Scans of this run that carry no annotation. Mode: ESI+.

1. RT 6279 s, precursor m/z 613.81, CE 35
331.9151(650)
345.2021(339)
345.9085(463)
357.2139(176)
375.1248(191)
385.4713(283)
386.3789(191)
512.5843(344)
518.0399(204)
546.5030(286)
564.0405(889)
595.3981(540)
596.1641(581)
596.8539(1000)

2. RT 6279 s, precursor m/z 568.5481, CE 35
313.3862(45)
330.2739(96)
331.3972(116)
345.1711(20)
538.1506(24)
550.7084(825)
551.6832(1000)
552.6108(166)

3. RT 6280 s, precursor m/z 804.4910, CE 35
265.0485(45)
301.3198(50)
309.0666(58)
355.0898(48)
373.3505(62)
550.9400(54)
565.3066(68)
655.1271(115)
683.2393(94)
699.2311(46)
768.4393(56)
785.9080(126)
786.8029(250)
787.4277(1000)

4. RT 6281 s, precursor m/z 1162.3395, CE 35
429.0323(220)
633.0466(535)
888.2292(587)
909.5654(1000)
939.8015(693)
973.8903(311)
987.4861(480)
1039.9868(742)
1076.8141(543)
1094.3328(494)
1102.0453(622)
1112.7101(304)

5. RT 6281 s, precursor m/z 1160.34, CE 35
325.1238(433)
355.0031(219)
370.8375(196)
428.5114(906)
607.6454(293)
696.4960(198)
810.5081(429)
819.4962(1000)
994.6154(482)
1036.6259(251)
1067.4791(535)
1092.1726(655)
1142.2661(323)
1146.6912(241)

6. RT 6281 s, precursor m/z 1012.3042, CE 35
581.9875(231)
649.9169(848)
780.6779(460)
822.5159(447)
848.8195(281)
915.3358(745)
937.7158(1000)

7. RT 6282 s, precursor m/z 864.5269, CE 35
281.1088(125)
283.3003(132)
306.8768(91)
420.3007(55)
488.9564(78)
551.6038(158)
655.3849(132)
728.2167(134)
742.8871(194)
743.5300(395)
767.4678(76)
789.6362(76)
820.3260(60)
847.0245(1000)

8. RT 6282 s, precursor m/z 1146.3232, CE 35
503.5733(234)
735.2230(364)
919.3029(88)
935.5951(599)
1011.0115(337)
1013.8961(290)
1017.9481(166)
1024.7104(333)
1044.6387(71)
1061.6418(1000)
1078.9684(358)
1079.6747(172)
1128.6511(121)

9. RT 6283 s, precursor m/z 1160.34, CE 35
499.4666(704)
502.9404(394)
529.5015(255)
747.6265(313)
830.5712(411)
842.6350(1000)
895.2510(552)
940.5604(484)
1014.8981(727)
1041.3311(770)
1042.7301(340)
1051.0997(341)
1078.7202(460)
1128.6411(619)

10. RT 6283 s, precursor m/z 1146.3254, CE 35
773.5583(590)
837.5739(231)
989.7849(1000)
1088.5459(689)

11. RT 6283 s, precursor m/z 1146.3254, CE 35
563.5201(248)
608.3610(407)
633.6908(335)
823.8352(521)
857.5286(640)
922.0330(402)
939.1992(538)
978.6366(451)
984.7516(733)
1007.3723(391)
1019.5417(508)
1041.5215(1000)
1083.9739(318)
1087.0979(540)

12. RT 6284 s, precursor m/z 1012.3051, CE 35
324.9469(1000)
372.3896(574)
407.7017(745)
715.7358(277)
839.6245(532)
853.9313(230)
882.1461(364)
948.7258(710)
962.7222(553)

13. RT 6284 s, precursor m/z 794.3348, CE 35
401.4744(349)
409.4061(316)
419.4788(325)
629.0373(532)
640.5984(292)
663.2934(431)
679.1069(333)
722.6503(351)
734.8151(554)
744.6608(747)
747.8212(475)
762.7868(365)
764.0189(379)
775.9258(1000)

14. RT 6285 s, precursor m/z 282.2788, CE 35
127.9990(33)
135.0641(50)
137.0664(30)
149.0505(47)
163.0562(105)
165.0862(29)
170.0613(43)
177.1090(40)
181.1913(35)
184.1527(36)
198.2270(32)
247.2108(782)
251.2441(58)
265.2344(1000)

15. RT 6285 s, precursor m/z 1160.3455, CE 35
429.1917(700)
676.9573(268)
777.2559(195)
905.6346(207)
956.1073(247)
991.6694(499)
1029.6665(190)
1054.3777(128)
1101.7965(1000)
1142.2181(72)

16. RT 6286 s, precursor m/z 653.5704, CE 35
200.9690(184)
327.1391(217)
375.0970(201)
383.3747(861)
389.4044(361)
401.2130(176)
467.3666(314)
471.3749(266)
541.6442(199)
572.4634(197)
607.7274(186)
622.2391(309)
634.9361(303)
635.7208(1000)

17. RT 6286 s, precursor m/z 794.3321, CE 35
262.1500(230)
274.8290(281)
337.3661(147)
514.3196(168)
522.8475(434)
536.5573(125)
659.4003(269)
664.7180(483)
678.8085(256)
708.7475(1000)
726.3445(866)
745.5607(220)
763.1932(183)
775.8073(272)

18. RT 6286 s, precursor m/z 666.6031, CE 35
299.0187(178)
332.0842(198)
347.1370(269)
369.3739(181)
388.8306(266)
411.9822(646)
548.4219(322)
564.8322(273)
581.5330(166)
603.4283(168)
617.4120(196)
635.8049(580)
649.4633(1000)
650.7374(317)

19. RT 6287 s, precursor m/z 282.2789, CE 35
123.0277(37)
135.0403(55)
142.1253(37)
149.0373(42)
151.0551(41)
163.1600(45)
177.1698(42)
184.1212(34)
191.2193(35)
198.0920(57)
212.2550(48)
226.2600(35)
247.2407(887)
265.1678(1000)

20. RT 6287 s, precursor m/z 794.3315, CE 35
280.9432(207)
403.1963(200)
422.0744(398)
426.2620(228)
490.3399(271)
706.7724(207)
726.5080(1000)
732.9132(287)
744.5534(592)
762.5898(224)
763.5396(202)
766.7527(218)
775.2462(383)
776.2280(507)

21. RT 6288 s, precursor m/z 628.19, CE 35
282.9159(60)
286.8434(84)
361.2896(48)
373.1685(48)
391.4280(84)
493.1882(68)
507.2297(120)
516.3463(82)
565.4517(48)
568.2657(51)
579.4647(70)
584.0782(49)
597.4539(104)
611.2211(1000)

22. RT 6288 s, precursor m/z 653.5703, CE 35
190.9949(420)
265.1812(339)
285.2485(396)
331.0338(525)
356.0950(441)
389.4336(487)
401.3325(821)
471.4413(618)
604.5319(525)
622.2834(450)
635.2281(1000)
635.8283(717)
636.7034(420)
638.9964(557)

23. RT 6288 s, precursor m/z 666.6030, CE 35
327.2384(213)
351.2199(509)
391.6634(135)
409.2220(176)
431.4085(139)
578.1480(292)
582.6981(157)
600.2855(272)
607.6717(142)
611.4333(176)
625.7701(188)
639.5526(192)
648.9547(232)
649.7321(1000)

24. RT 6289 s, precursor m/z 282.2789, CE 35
108.9608(36)
135.0604(39)
149.0473(43)
151.0362(33)
163.1055(50)
165.0862(28)
170.1073(28)
177.1038(33)
184.0851(34)
191.1938(39)
212.0773(31)
226.1078(33)
247.2293(744)
265.1701(1000)

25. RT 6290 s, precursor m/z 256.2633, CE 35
87.9167(1000)
93.0159(108)
95.0291(154)
101.9467(951)
115.9586(401)
123.0937(114)
125.0886(278)
130.0998(514)
135.0839(206)
144.0465(183)
153.9146(176)
158.1133(409)
163.1476(124)
186.1338(86)

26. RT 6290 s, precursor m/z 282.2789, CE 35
114.8935(23)
152.1510(21)
153.0202(56)
156.1562(24)
164.1033(67)
177.9188(21)
185.1330(23)
210.1852(43)
248.1905(492)
265.1367(37)
266.2823(1000)

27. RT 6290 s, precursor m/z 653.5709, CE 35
187.2304(121)
316.2698(131)
327.3718(114)
355.3155(243)
383.2626(829)
389.1927(423)
401.2787(514)
443.3718(135)
446.3350(112)
560.6025(128)
583.1498(158)
594.6447(227)
622.3315(239)
635.6706(1000)

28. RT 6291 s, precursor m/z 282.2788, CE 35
114.0413(26)
128.1125(26)
136.0603(29)
150.1207(34)
152.0570(32)
164.0828(26)
192.1429(27)
198.0620(29)
199.1954(35)
227.1577(25)
247.2129(146)
248.2332(732)
265.1466(191)
266.2162(1000)

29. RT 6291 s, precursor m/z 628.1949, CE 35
313.2779(59)
355.2959(57)
375.1014(117)
450.4481(56)
479.3005(61)
505.1398(54)
552.3437(56)
578.4610(140)
582.6281(57)
591.1817(73)
596.3076(86)
609.6339(187)
610.6158(284)
611.3588(1000)

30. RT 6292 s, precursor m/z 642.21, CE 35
206.9972(136)
267.1408(204)
296.7176(130)
355.1225(447)
371.0507(1000)
403.4809(113)
429.0643(134)
444.9565(280)
507.3060(264)
592.8404(126)
611.1154(240)
623.3951(108)
624.4902(166)
625.4094(182)

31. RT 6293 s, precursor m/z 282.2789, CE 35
124.0081(23)
135.9910(26)
149.1089(24)
150.1163(23)
152.0126(24)
155.9556(22)
164.0904(44)
212.1722(27)
248.2401(730)
265.2582(74)
266.2577(1000)

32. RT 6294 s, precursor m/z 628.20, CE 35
193.0490(55)
374.2932(42)
375.2803(65)
451.3179(80)
462.3566(42)
479.1890(109)
507.4888(110)
516.7150(102)
521.4180(74)
523.1581(55)
583.1387(52)
596.0437(73)
609.4962(81)
611.1885(1000)

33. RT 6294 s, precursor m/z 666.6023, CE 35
325.3959(456)
355.2620(265)
399.2759(250)
455.0720(428)
514.2092(137)
617.3679(666)
633.8793(1000)

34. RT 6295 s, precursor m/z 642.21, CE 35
222.9375(122)
267.2479(153)
355.1309(589)
371.1597(1000)
373.1031(118)
429.0436(180)
433.0730(155)
445.0797(567)
507.1865(285)
592.4435(127)
611.2154(441)
623.9692(101)
624.8405(112)
625.5373(108)

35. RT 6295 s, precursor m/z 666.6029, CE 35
308.8536(126)
311.2372(284)
326.8869(152)
346.1489(107)
357.2589(94)
412.2810(525)
535.5571(197)
588.4078(119)
599.4557(540)
617.3141(1000)
635.2866(416)
648.1259(100)
648.8513(203)
649.9893(211)

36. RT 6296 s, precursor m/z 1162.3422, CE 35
354.9339(564)
357.0645(1000)
372.0444(424)
429.9399(812)
430.9265(289)
457.1818(523)
521.5644(724)
691.8852(472)
781.6472(493)
1046.0699(605)
1077.9532(843)
1087.3568(302)
1135.1714(301)
1146.1379(533)

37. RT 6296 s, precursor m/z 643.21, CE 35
268.1508(209)
355.1273(391)
356.1337(321)
370.9427(417)
372.0375(746)
432.8043(204)
445.1343(402)
446.0248(475)
507.1431(479)
593.5536(266)
611.2203(1000)
612.2393(174)
625.2291(873)
626.4044(164)

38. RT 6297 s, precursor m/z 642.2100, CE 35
223.1516(143)
267.0924(123)
297.1678(108)
345.2629(58)
355.1987(564)
370.9280(1000)
429.1578(149)
445.0414(688)
451.3801(59)
507.4274(169)
592.4642(133)
611.1819(282)
623.4738(181)
624.2887(210)

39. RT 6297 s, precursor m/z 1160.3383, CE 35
354.9884(253)
371.4123(970)
429.0518(480)
429.9921(278)
829.1141(296)
854.8872(495)
923.9739(234)
1013.4619(786)
1030.1957(471)
1041.1951(398)
1055.9001(416)
1069.9308(406)
1093.1749(1000)
1114.9897(303)

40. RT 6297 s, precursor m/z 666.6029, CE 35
295.1391(239)
309.3228(120)
457.1959(404)
490.1278(196)
521.3469(254)
564.5983(139)
578.5629(735)
596.2903(184)
599.5682(622)
617.4247(638)
621.0223(380)
635.4893(424)
648.5519(1000)
649.7261(421)

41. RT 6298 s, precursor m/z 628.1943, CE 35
243.1078(83)
365.9926(55)
418.1191(50)
457.3087(75)
477.0728(52)
503.3370(62)
507.3189(145)
516.4648(140)
583.2219(60)
585.2977(52)
592.5278(63)
600.3459(49)
611.1675(1000)
612.3853(184)

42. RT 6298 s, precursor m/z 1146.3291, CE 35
782.8488(220)
851.6670(277)
864.9513(237)
877.7277(1000)
915.1625(81)
934.0557(88)
1041.0421(117)

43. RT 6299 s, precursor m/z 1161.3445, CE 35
355.2048(334)
370.8740(138)
397.3493(112)
429.2357(504)
444.5419(94)
683.9020(268)
728.4631(92)
844.8998(138)
1008.1714(857)
1037.9459(153)
1043.8508(170)
1100.3507(1000)
1111.2300(279)
1111.9344(567)

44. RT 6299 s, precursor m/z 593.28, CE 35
533.3773(1000)
534.3526(328)
561.4202(33)
564.5103(25)
565.4718(29)
575.2657(52)

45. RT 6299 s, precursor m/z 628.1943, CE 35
243.2499(33)
265.2363(31)
283.3271(30)
285.0725(53)
419.1819(40)
505.5211(62)
507.2236(48)
517.6539(29)
561.5267(105)
579.3966(77)
593.7864(61)
597.3311(132)
611.2321(1000)
612.2827(271)

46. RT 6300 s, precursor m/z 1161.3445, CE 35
429.0368(365)
430.9382(249)
445.2689(85)
631.5547(372)
640.2853(1000)
713.2136(153)
816.4028(263)
845.1930(234)
853.5168(410)
926.0669(332)
930.7191(609)
975.9570(212)
1058.8105(181)
1095.3059(287)

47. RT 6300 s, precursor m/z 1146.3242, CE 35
1075.6665(341)
1098.5632(1000)

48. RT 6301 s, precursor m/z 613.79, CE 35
279.2743(710)
596.3226(1000)

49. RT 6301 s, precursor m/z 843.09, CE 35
358.7584(260)
682.8113(1000)
697.2715(594)

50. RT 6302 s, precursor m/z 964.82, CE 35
664.1768(1000)

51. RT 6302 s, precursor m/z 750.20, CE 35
356.3380(1000)
728.9413(843)

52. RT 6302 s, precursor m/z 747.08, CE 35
372.1374(118)
445.2403(483)
524.1848(130)
634.5439(223)
639.9385(323)
657.6025(228)
700.5689(521)
701.9940(1000)

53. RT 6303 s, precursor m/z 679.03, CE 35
455.8669(71)
494.8873(118)
498.9819(117)
504.9301(70)
506.8965(112)
520.9497(74)
554.9620(77)
565.0158(152)
566.7176(118)
568.7591(79)
624.8906(442)
642.9584(137)
660.8820(1000)
669.3552(69)

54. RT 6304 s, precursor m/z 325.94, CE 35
236.1200(134)
268.2832(254)
269.2646(1000)
270.2289(129)
279.1087(130)
280.3299(731)
281.0172(221)
284.9575(638)
289.1674(137)
290.0124(287)
298.0441(62)
302.1113(78)
305.1805(192)
314.1052(86)

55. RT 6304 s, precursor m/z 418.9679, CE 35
300.1599(112)
314.7756(208)
328.3922(183)
337.7442(131)
343.0320(128)
344.8297(110)
358.8598(177)
372.9654(324)
378.0394(1000)
378.7938(141)
391.6750(203)
400.2675(156)
401.2517(223)
409.8163(607)

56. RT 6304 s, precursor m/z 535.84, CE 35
304.9418(923)
332.3699(491)
355.3350(255)
355.9500(844)
386.1201(246)
415.3325(700)
445.2827(288)
453.9867(142)
476.7344(690)
477.9018(1000)
507.2398(175)
514.3177(451)
517.2621(461)
527.2496(305)

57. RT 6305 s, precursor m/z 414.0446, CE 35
294.0724(47)
324.0027(1000)
395.1639(24)
396.0817(122)

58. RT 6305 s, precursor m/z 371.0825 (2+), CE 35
144.9164(85)
162.9258(47)
209.0555(30)
280.3267(30)
281.0804(377)
290.0782(1000)
353.0234(29)
362.1241(606)
399.0525(101)
458.8527(136)
488.8389(300)
518.9178(113)
560.9044(46)
578.9412(300)

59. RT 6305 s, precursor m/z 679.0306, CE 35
483.4639(332)
486.9414(394)
498.8174(328)
552.8106(299)
559.2180(812)
571.2910(233)
589.2554(682)
632.5150(245)
642.7703(323)
645.0196(374)
649.0634(442)
656.3183(714)
660.5181(1000)
661.1530(551)

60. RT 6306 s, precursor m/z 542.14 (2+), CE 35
289.9305(92)
352.0447(47)
362.1479(95)
363.5851(58)
371.0810(1000)
431.1041(158)
439.5237(49)
458.9122(81)
473.0334(127)
477.6368(118)
495.9276(94)
532.3825(73)
650.9576(166)
741.0472(221)

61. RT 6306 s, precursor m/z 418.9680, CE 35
299.1390(438)
332.7315(183)
358.6921(236)
368.0739(532)
369.9807(190)
374.1200(162)
386.6914(287)
390.2184(470)
392.1618(108)
395.0013(474)
400.4237(1000)
401.3377(269)
404.9066(314)
409.3187(971)

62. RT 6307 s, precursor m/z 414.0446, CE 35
294.0905(48)
306.0851(20)
324.0115(1000)
396.1194(82)

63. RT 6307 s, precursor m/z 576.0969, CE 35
485.1490(353)
515.6849(597)
521.7252(832)
524.6191(452)
530.0295(908)
534.4136(440)
545.6485(404)
547.0087(529)
548.3565(439)
554.4969(466)
557.4197(806)
560.2847(330)
566.3111(435)
567.1027(1000)

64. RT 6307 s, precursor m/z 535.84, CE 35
241.0901(286)
301.0901(203)
364.2055(160)
374.1708(462)
459.7471(318)
464.1445(207)
486.0771(551)
489.3426(172)
490.7012(580)
515.3818(1000)
516.8338(134)
517.7040(552)
521.8638(780)
527.4478(473)

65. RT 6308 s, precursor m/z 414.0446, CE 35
325.0420(714)
340.9240(249)
342.9260(196)
355.0909(195)
360.6935(313)
369.0815(272)
384.2626(449)
388.0138(384)
393.2614(280)
394.3671(211)
396.7045(267)
399.3955(306)
405.2530(1000)
406.0124(456)

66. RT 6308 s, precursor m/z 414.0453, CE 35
294.0479(67)
306.0146(31)
324.0116(1000)
395.8658(110)

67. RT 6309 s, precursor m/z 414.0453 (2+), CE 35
294.1057(68)
316.5386(39)
324.0725(339)
325.0959(1000)
360.4519(50)
366.8316(32)
370.4958(33)
379.1553(55)
384.6341(43)
385.3929(54)
391.3739(48)
394.2941(35)
396.8819(192)
405.4986(124)

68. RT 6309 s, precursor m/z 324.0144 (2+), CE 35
185.9253(92)
203.8255(31)
215.9060(49)
227.9038(56)
233.9889(802)
239.8419(121)
252.0162(96)
257.7714(61)
263.8712(36)
268.1756(216)
269.9763(204)
287.9172(1000)
293.9032(32)
306.0187(499)

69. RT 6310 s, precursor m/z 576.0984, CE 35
395.7825(637)
451.7446(138)
455.1083(205)
478.0134(259)
480.2797(218)
484.0931(145)
486.0782(1000)
493.0712(307)
527.6468(174)
536.4939(405)
550.2053(325)
557.7857(503)
559.3062(176)
570.3203(176)

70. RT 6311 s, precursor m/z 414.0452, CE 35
325.0682(1000)
340.9746(768)
341.8026(143)
357.0280(256)
359.0074(121)
361.3460(456)
378.2984(71)
383.4403(258)
386.1097(101)
396.6718(302)
397.4654(103)
400.9428(310)
402.8257(167)
405.8364(76)

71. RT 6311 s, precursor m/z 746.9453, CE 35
566.7079(337)
581.6638(242)
622.3694(428)
632.4234(232)
640.7470(314)
647.8032(241)
650.5306(274)
655.8111(278)
692.7696(305)
700.8694(540)
709.2008(440)
710.6085(306)
722.1453(488)
728.6757(1000)

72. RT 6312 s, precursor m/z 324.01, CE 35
186.0061(107)
215.9808(49)
227.9165(60)
233.9233(816)
239.9356(130)
251.9213(91)
257.9745(56)
263.9461(34)
268.2507(191)
270.0053(208)
279.0640(36)
288.0305(1000)
293.9142(55)
305.9691(443)

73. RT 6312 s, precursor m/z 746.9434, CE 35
566.7948(1000)
576.7980(936)
580.8450(459)
604.8682(466)
611.5898(703)
622.4509(669)
633.1099(537)
648.1132(880)
649.0317(425)
701.0506(877)
701.7318(491)
704.6835(626)
728.1707(935)
728.8965(977)

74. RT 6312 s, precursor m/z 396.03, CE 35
215.9760(288)
233.8730(1000)
276.0092(953)
294.0494(497)
305.9811(987)
318.0814(166)
332.7902(163)
336.0499(647)
351.3465(156)
367.1277(246)
377.9095(855)
380.4224(143)
383.7103(142)
386.7315(197)

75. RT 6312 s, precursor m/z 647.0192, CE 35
468.8127(295)
469.8254(1000)
493.3351(236)
527.6127(163)
558.0709(583)
588.0817(381)
589.8744(294)
596.1100(331)
606.1282(217)
625.3819(512)
627.1204(304)
629.8490(327)
633.4655(191)
636.2853(175)

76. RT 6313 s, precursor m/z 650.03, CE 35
470.0002(1000)
530.9821(127)
534.7380(200)
541.8201(156)
543.8888(207)
559.9031(593)
568.4493(118)
604.0506(165)
610.9433(182)
613.6389(102)
626.3205(152)
630.0087(114)
631.6919(223)
641.9587(144)

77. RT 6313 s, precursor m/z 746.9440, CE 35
504.7375(145)
557.0196(108)
566.7465(227)
613.0599(200)
634.6239(131)
657.7433(116)
680.8901(262)
686.8023(133)
692.6026(120)
700.8716(286)
705.7536(134)
710.7454(133)
728.6492(1000)
732.7526(96)

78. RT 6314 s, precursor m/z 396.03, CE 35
216.0034(312)
234.0565(1000)
276.0255(888)
287.8819(153)
294.1305(257)
306.0780(521)
306.9227(111)
336.0016(709)
337.9932(234)
354.9502(150)
365.7558(173)
377.9881(733)
380.3549(158)
387.0211(174)

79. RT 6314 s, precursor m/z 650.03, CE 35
336.4116(90)
421.9603(206)
469.9894(1000)
501.0314(89)
559.8471(519)
599.9424(144)
604.2970(79)
605.4494(134)
611.4256(99)
626.2381(163)
631.4936(250)
632.1247(81)
632.9723(282)
641.9245(103)

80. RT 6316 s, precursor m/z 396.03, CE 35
216.0047(374)
234.0507(896)
276.0729(949)
287.9850(92)
289.8929(66)
293.9646(153)
305.9857(1000)
336.1086(708)
337.0616(166)
338.0504(73)
350.9606(177)
365.6685(320)
378.0091(960)
386.7411(118)

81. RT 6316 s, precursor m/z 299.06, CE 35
144.8998(42)
178.9791(29)
200.0319(57)
209.0179(1000)
238.8594(47)
257.9046(41)
268.9494(41)
270.0663(20)
281.1585(76)
289.9202(362)

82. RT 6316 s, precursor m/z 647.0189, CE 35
419.9707(216)
465.8446(267)
468.0862(1000)
469.1822(198)
469.8372(585)
496.5046(372)
508.4201(279)
509.4437(396)
557.7419(476)
569.8795(289)
589.7012(347)
593.4271(306)
620.4991(410)
638.5224(192)

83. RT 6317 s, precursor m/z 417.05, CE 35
303.2854(162)
326.9491(1000)
356.7102(207)
371.1389(408)
376.0188(180)
377.7466(208)
378.7531(197)
386.0732(190)
387.3344(583)
393.2976(240)
395.8376(692)
399.2347(386)
402.0968(295)
407.7289(790)

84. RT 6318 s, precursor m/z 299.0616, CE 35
162.8498(63)
200.0566(53)
209.0112(1000)
238.8115(99)
254.0798(21)
255.0670(22)
257.9908(77)
268.7094(31)
271.7958(22)
280.9349(72)
290.0109(448)

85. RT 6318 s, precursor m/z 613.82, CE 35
200.0316(245)
235.0908(167)
358.2743(142)
455.8612(389)
520.1179(177)
525.3553(337)
535.6860(186)
537.4227(214)
553.9972(560)
583.6571(451)
584.7646(737)
586.5861(296)
595.7678(1000)
606.0128(241)

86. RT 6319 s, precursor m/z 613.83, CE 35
391.3340(147)
448.8897(326)
492.8918(454)
532.5913(269)
534.3453(458)
558.2624(747)
566.7524(572)
569.6130(376)
577.7930(218)
589.1789(929)
592.9651(1000)
595.8898(279)
597.4056(989)
600.4127(789)

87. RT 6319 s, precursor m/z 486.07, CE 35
233.9761(247)
276.0279(480)
287.9996(392)
294.1331(137)
305.9556(734)
324.0460(405)
378.0939(252)
395.9689(1000)
396.9579(169)
409.1125(390)
440.3994(115)
449.7189(112)
464.6631(193)
467.9994(775)

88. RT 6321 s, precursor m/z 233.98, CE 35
157.9277(21)
173.9710(98)
185.9904(182)
203.8401(295)
215.9894(1000)
225.1844(24)

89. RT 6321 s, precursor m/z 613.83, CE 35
486.4657(334)
491.9644(544)
493.1114(495)
502.1033(607)
539.6039(581)
554.0612(482)
559.9411(341)
567.7816(487)
570.2092(507)
581.6860(488)
584.6868(284)
594.4614(368)
595.6085(597)
605.3199(1000)

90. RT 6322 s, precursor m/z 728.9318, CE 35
498.8732(388)
580.7947(988)
592.7089(604)
609.3800(360)
634.7877(943)
673.7906(652)
678.5653(376)
680.8892(687)
681.6867(729)
687.4491(407)
688.5673(593)
698.7536(813)
710.6521(479)
713.5041(1000)

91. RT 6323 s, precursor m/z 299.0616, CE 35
144.9048(32)
200.0129(30)
209.0183(1000)
238.8823(224)
240.7881(31)
241.9846(20)
253.1359(27)
258.0302(67)
268.7598(62)
278.0194(50)
279.0269(20)
280.8838(99)
289.9801(485)

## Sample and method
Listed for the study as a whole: food metagenome, blank sample
Acquired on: LTQ-FT (Thermo Fisher Scientific)
Sample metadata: food: Honey; organism: food metagenome
Dataset: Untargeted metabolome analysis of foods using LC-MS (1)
